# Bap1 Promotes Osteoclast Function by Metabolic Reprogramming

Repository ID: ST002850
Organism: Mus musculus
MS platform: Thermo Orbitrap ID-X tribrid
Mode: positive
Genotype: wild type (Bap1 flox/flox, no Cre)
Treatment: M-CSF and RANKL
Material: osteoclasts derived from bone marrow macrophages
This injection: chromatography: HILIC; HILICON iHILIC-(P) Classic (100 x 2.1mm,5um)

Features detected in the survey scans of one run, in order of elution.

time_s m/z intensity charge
491 789.123 6.4e4 1
491 410.233 3.4e4 -
491 486.285 2.9e4 2
491 322.192 2.8e4 2
491 948.710 2.5e4 -
491 343.191 2.2e4 -
491 750.407 1.7e4 2
491 948.961 1.7e4 -
491 556.138 1.6e4 -
491 811.105 1.5e4 -
491 133.063 1.2e4 -
491 413.534 1.2e4 -
491 336.219 8.4e3 -
491 450.766 7.1e3 -
491 154.061 7.0e3 -
491 215.139 6.0e3 -
491 262.238 4.3e3 -
493 146.980 1.3e5 -
493 356.076 3.2e4 -
493 355.019 1.6e4 -
493 155.118 7.6e3 -
493 565.781 6.5e3 -
493 419.214 6.5e3 -
493 212.101 6.3e3 -
493 186.113 5.2e3 -
493 419.758 4.6e3 -
495 709.648 8.3e4 1
495 621.319 8.0e4 -
495 447.251 2.1e4 2
495 381.722 1.2e4 -
495 101.060 6.5e3 -
495 338.342 6.0e3 -
495 133.076 5.5e3 -
497 710.364 1.6e5 -
497 828.423 1.5e5 -
497 827.922 1.3e5 3
497 710.508 7.5e4 -
497 186.160 6.5e4 -
497 827.755 6.0e4 1
497 621.444 4.8e4 -
497 604.385 4.6e4 -
497 621.193 4.4e4 2
497 279.686 3.2e4 -
497 993.704 2.9e4 -
497 994.106 2.7e4 -
497 993.506 2.5e4 -
497 486.298 2.2e4 2
497 432.264 2.2e4 2
497 400.244 2.0e4 -
497 621.069 2.0e4 -
497 401.236 1.9e4 2
497 300.701 1.9e4 -
497 993.104 1.2e4 -
497 703.934 8.2e3 -
497 169.086 6.6e3 -
497 127.050 6.4e3 -
497 126.103 5.1e3 -
497 272.190 5.0e3 -
497 234.206 4.6e3 -
498 102.128 1.1e5 -
498 621.569 3.6e4 -
498 993.304 2.8e4 -
498 993.905 1.9e4 -
498 419.256 1.2e4 -
498 289.981 8.1e3 -
498 165.051 7.8e3 -
498 790.241 7.2e3 -
498 703.649 7.2e3 -
498 149.071 6.6e3 -
498 178.975 6.4e3 -
498 619.070 5.0e3 -
498 134.081 4.7e3 -
500 256.030 5.4e4 1
500 274.041 3.0e4 -
500 215.016 1.9e4 -
500 188.116 1.8e4 -
500 390.968 1.4e4 -
500 236.998 1.4e4 -
500 467.254 1.0e4 -
500 87.092 8.4e3 -
500 411.918 7.5e3 -
500 254.949 7.3e3 -
500 618.939 5.3e3 -
502 392.551 6.4e4 3
502 375.224 4.2e4 -
502 575.133 3.8e4 -
502 158.961 3.8e4 -
502 712.362 2.8e4 -
502 606.085 2.7e4 -
502 123.040 2.4e4 -
502 438.580 2.2e4 -
502 830.756 1.9e4 -
502 704.863 1.2e4 -
502 97.991 1.1e4 -
502 374.905 9.9e3 -
502 125.082 8.1e3 -
502 438.915 7.6e3 -
502 164.067 6.8e3 -
502 112.076 5.8e3 -
502 241.155 5.5e3 -
